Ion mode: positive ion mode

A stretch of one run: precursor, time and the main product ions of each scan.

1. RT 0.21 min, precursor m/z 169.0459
small (up to 10%): m/z 136.046 147.031
medium (10 to 50%): m/z 100.024 110.009 118.035 129.020 147.025 152.071
large (over 50%): m/z 128.020 146.030

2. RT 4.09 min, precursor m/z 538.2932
small (up to 10%): m/z 91.890 216.867 227.104 367.830 380.440 414.033 465.654 487.456
medium (10 to 50%): m/z 91.887
large (over 50%): m/z 538.294

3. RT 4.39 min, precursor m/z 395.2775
small (up to 10%): m/z 101.060 137.118 143.158 388.011
medium (10 to 50%): m/z 155.070 195.123
large (over 50%): m/z 395.277

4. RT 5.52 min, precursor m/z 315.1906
small (up to 10%): m/z 67.055 81.034 81.070 90.977 91.890 95.086 106.086 149.060 155.070
large (over 50%): m/z 315.191

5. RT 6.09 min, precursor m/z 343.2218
small (up to 10%): m/z 69.070 71.086 81.070 89.060 95.085 97.101 105.034 163.075 279.232
large (over 50%): m/z 343.222

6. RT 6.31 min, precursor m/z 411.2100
small (up to 10%): m/z 62.982 138.833 140.173 184.890 325.033 372.777 397.248
medium (10 to 50%): m/z 344.225 345.238
large (over 50%): m/z 343.222
